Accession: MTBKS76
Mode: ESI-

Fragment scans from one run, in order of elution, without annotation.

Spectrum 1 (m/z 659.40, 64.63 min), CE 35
(599.31 1000); (600.38 325); (613.36 35); (590.08 30)

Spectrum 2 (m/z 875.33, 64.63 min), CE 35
(727.80 1000); (828.75 799); (709.96 244); (828.01 97); (668.20 95); (625.65 55); (804.96 23)

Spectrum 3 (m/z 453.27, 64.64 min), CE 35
(407.18 1000); (408.20 197); (434.90 79)

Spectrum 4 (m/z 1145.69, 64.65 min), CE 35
(1041.20 1000); (1099.22 385); (1098.24 257); (1081.22 142); (1100.73 138); (1065.15 66); (1006.92 60); (798.28 49); (832.73 47); (1099.82 43); (1102.74 40); (1063.93 39); (1081.93 38); (989.34 36); (1128.39 35); (831.10 35); (819.22 35); (463.88 33); (1084.26 33); (1125.27 33); (1014.27 31); (748.83 29); (1010.22 28); (1080.18 28); (1121.64 28); (1041.92 27); (430.22 26); (1077.52 26)

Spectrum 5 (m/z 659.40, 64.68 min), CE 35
(599.35 1000); (600.45 316); (589.97 29); (612.97 22)

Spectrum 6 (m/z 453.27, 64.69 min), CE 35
(407.24 1000); (408.21 184); (434.87 66)

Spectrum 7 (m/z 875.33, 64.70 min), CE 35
(727.86 1000); (828.79 748); (709.97 215); (828.10 148); (668.07 116); (625.82 50); (805.09 26); (806.23 23)

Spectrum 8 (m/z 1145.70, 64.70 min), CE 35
(1041.22 1000); (1098.43 198); (1081.62 175); (1097.26 158); (1099.54 135); (922.76 87); (1013.37 82); (728.25 60); (1026.24 57); (857.35 57); (924.48 53); (902.85 51); (666.75 50); (1009.06 49); (1078.45 49); (793.31 49); (1042.02 40); (952.05 39); (832.49 37); (1062.73 37); (1117.43 36); (599.87 36); (1023.97 34); (982.20 33); (1085.68 29); (1034.09 29); (1100.42 28); (1017.02 27)

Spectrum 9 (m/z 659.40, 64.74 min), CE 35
(599.27 1000); (600.35 344); (589.86 34); (613.15 27)

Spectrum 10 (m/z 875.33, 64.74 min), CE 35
(727.86 1000); (828.80 638); (710.11 230); (828.19 149); (668.16 96); (625.78 45); (805.13 23)

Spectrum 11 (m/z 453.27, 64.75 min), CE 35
(407.19 1000); (408.27 164); (434.90 64)

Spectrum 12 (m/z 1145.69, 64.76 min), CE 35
(1041.28 1000); (1081.50 324); (1098.69 259); (1099.89 156); (1076.88 155); (1054.93 144); (1097.49 117); (1102.06 97); (1128.14 87); (1062.40 80); (858.09 73); (1106.27 71); (1125.25 69); (1128.95 67); (530.70 62); (1052.71 56); (995.92 56); (1060.88 53); (787.65 48); (1007.16 48); (901.41 47); (937.62 46); (872.45 38); (1008.84 38); (904.26 35); (662.85 33); (720.16 28); (845.97 27)

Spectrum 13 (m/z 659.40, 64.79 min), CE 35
(599.31 1000); (600.33 345); (590.07 37); (591.99 31); (613.01 21)

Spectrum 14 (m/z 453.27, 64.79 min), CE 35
(407.22 1000); (408.20 196); (434.90 82)

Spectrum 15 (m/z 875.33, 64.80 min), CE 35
(727.84 1000); (828.74 854); (710.03 239); (668.14 72); (625.69 53); (827.38 42)

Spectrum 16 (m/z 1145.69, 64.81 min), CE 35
(1041.23 1000); (1098.72 491); (1097.80 162); (1081.42 151); (1074.92 121); (902.06 118); (1019.00 107); (856.87 104); (1024.29 97); (1054.81 84); (920.66 83); (1078.24 65); (599.12 62); (1100.65 56); (1108.90 52); (778.06 51); (990.14 49); (1058.43 47); (900.63 46); (992.46 46); (1099.94 42); (846.27 41); (528.73 40); (974.32 39); (834.85 38); (1001.82 32); (1007.43 30); (1124.79 30)

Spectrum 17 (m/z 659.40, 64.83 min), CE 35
(599.29 1000); (600.30 344); (590.08 32); (590.94 24); (613.22 23)

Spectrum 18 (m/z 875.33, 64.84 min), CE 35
(727.77 1000); (828.80 729); (710.01 255); (828.18 133); (668.09 75); (625.72 36); (827.05 29)

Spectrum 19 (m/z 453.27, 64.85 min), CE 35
(407.20 1000); (408.17 191); (434.90 69)

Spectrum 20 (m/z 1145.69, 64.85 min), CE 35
(1041.41 1000); (1098.64 510); (1097.30 219); (1081.40 158); (1100.37 121); (631.24 100); (1128.79 98); (1099.52 94); (328.37 88); (1040.58 86); (1078.43 84); (856.80 83); (812.69 82); (857.46 57); (803.52 56); (901.07 55); (1077.01 54); (1070.89 49); (1074.50 40); (1123.69 39); (1075.50 38); (1062.25 37); (1016.98 36); (987.28 35); (1067.92 35); (976.85 34); (528.69 30); (734.39 29)

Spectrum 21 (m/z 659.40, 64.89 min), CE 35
(599.31 1000); (600.25 355); (612.89 28); (589.85 27)

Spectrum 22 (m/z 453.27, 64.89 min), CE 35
(407.20 1000); (408.22 183); (434.87 61)

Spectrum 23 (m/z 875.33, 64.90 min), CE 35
(727.81 1000); (828.70 832); (709.95 210); (668.14 107); (625.83 46); (804.98 23); (827.03 22)

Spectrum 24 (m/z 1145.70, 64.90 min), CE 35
(1041.27 1000); (1098.92 442); (1098.04 298); (1081.00 207); (924.52 71); (1076.29 66); (986.50 63); (836.52 58); (901.27 58); (1053.03 55); (1126.13 55); (529.82 49); (1029.37 46); (1059.84 36); (962.53 35); (1081.68 33); (795.90 33); (1074.90 32); (1053.66 32); (1127.18 28); (869.81 28); (1128.69 27); (671.36 27); (736.81 26); (937.03 23); (992.47 23); (911.04 21); (1077.01 21)

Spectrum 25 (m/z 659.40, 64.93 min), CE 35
(599.34 1000); (600.31 307); (589.92 26); (590.84 25); (611.98 21)

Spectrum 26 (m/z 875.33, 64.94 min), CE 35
(727.80 1000); (828.67 801); (710.02 223); (668.10 92); (625.68 28); (805.11 26); (827.06 23)

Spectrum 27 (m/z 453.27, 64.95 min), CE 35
(407.19 1000); (408.21 180); (434.90 71)

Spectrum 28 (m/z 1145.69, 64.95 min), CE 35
(1098.54 1000); (1081.45 886); (1040.89 656); (1041.55 566); (1099.26 345); (1097.84 275); (1096.68 242); (832.82 204); (1076.67 202); (1125.14 197); (1100.15 185); (843.38 180); (1095.96 144); (1102.19 140); (1053.97 131); (982.00 131); (1051.44 127); (1007.67 122); (760.90 119); (1113.05 101); (897.73 100); (786.12 100); (613.13 99); (1079.90 93); (1077.61 93); (1054.62 82); (902.31 79); (660.92 78)

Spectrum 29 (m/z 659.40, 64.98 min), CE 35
(599.30 1000); (600.28 321); (589.78 33); (613.10 30); (591.88 22); (590.77 21)

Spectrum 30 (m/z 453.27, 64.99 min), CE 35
(407.24 1000); (408.25 181); (434.92 67)

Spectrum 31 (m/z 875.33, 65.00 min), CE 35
(727.84 1000); (828.77 733); (709.99 265); (668.19 102); (828.10 55); (625.76 46); (827.12 29); (810.55 20)

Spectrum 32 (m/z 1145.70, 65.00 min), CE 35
(1041.20 1000); (1098.40 404); (1081.59 136); (1099.35 110); (938.75 104); (907.54 90); (1097.24 75); (925.90 67); (1100.28 67); (1101.56 64); (1075.76 61); (1126.60 53); (1033.99 50); (1125.78 44); (1124.01 42); (857.40 41); (1057.73 39); (709.80 37); (746.06 37); (1103.28 36); (965.30 33); (871.11 32); (854.48 32); (1019.39 29); (1083.09 29); (1060.34 28); (464.71 26); (1051.31 25)

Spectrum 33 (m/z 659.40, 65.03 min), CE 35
(599.29 1000); (600.37 334); (613.12 28); (591.71 28); (589.76 26); (639.28 23); (611.90 22); (641.08 21)

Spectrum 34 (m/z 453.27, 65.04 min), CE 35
(407.27 1000); (408.25 162); (434.92 77)

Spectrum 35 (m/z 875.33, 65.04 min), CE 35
(828.68 1000); (727.92 959); (710.02 238); (668.20 127); (727.28 82); (625.72 54); (805.05 40); (827.17 33)

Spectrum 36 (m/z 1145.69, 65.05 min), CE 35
(1041.20 1000); (1098.74 493); (1081.46 338); (1099.35 156); (1060.08 135); (1084.85 121); (1098.00 98); (922.43 92); (1077.10 84); (857.13 79); (1105.08 77); (1097.05 73); (1077.96 68); (1052.53 67); (1105.69 55); (880.10 53); (1123.88 51); (668.16 51); (967.94 49); (1119.85 48); (878.36 44); (1060.90 44); (924.07 43); (1007.81 40); (1101.09 40); (903.16 38); (858.06 35); (862.68 35)

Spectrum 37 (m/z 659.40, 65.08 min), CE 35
(599.30 1000); (600.37 320); (589.94 30); (612.98 29); (592.00 25); (613.89 24)

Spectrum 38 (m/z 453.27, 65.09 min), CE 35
(407.24 1000); (408.22 166); (434.90 63)

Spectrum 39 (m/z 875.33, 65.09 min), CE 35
(727.82 1000); (828.69 797); (709.97 221); (668.13 73); (625.73 36); (827.14 25)

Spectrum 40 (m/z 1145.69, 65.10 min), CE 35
(1041.36 1000); (1081.59 452); (1099.07 345); (1097.90 330); (904.74 131); (1075.79 127); (1039.25 114); (1101.09 106); (738.81 105); (1099.84 102); (1120.39 95); (997.15 84); (873.07 73); (1010.65 63); (769.05 63); (1077.09 63); (1096.37 56); (1024.29 50); (1130.17 50); (1056.23 42); (811.96 38); (662.26 38); (1078.99 38); (1126.31 37); (941.11 37); (1128.14 35); (1052.84 32); (1009.18 32)

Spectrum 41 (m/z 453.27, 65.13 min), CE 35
(407.20 1000); (408.18 168); (434.88 63)

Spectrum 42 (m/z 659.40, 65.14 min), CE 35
(599.28 1000); (600.27 315); (613.21 31); (590.76 25); (589.86 25); (591.98 22); (641.24 21)

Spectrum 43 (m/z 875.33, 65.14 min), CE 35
(727.80 1000); (828.75 927); (710.03 218); (668.01 84); (827.34 73); (625.86 40); (728.80 26)

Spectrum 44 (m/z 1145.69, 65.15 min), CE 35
(1098.80 1000); (1041.38 912); (1081.38 479); (1097.43 217); (1099.55 146); (1076.10 143); (461.07 133); (1078.55 130); (1127.29 111); (832.59 91); (840.42 86); (961.54 73); (803.76 71); (1075.20 66); (1145.70 66); (991.75 61); (1077.01 58); (857.54 56); (1087.62 53); (992.94 50); (709.64 46); (991.15 43); (997.88 42); (766.39 39); (1084.40 37); (869.25 36); (1100.49 34); (1040.69 33)

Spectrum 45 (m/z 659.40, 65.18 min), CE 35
(599.28 1000); (600.30 365); (590.71 23); (591.77 23)

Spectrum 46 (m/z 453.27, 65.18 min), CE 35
(407.25 1000); (408.29 186); (434.91 70)

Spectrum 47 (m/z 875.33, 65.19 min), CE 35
(727.79 1000); (828.71 838); (710.09 189); (668.22 75); (625.72 48); (827.13 35)

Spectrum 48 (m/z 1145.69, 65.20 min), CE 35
(1041.27 1000); (1098.60 498); (1081.56 230); (1097.60 175); (1075.57 136); (1099.33 126); (813.95 119); (1096.61 119); (866.94 115); (1061.01 96); (1078.30 86); (875.17 84); (921.17 83); (1123.39 83); (871.28 79); (1040.62 76); (1074.66 74); (872.13 67); (966.13 64); (834.42 64); (903.40 63); (1008.95 60); (1100.29 60); (404.68 57); (1068.14 55); (710.02 54); (887.97 48); (967.53 40)

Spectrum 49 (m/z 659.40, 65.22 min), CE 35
(599.32 1000); (600.28 323); (613.03 24)

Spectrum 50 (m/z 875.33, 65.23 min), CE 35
(727.80 1000); (828.69 896); (710.00 263); (668.04 78); (625.94 46); (827.20 34); (805.31 31); (810.59 21)

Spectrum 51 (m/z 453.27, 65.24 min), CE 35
(407.24 1000); (408.23 179); (434.93 70)
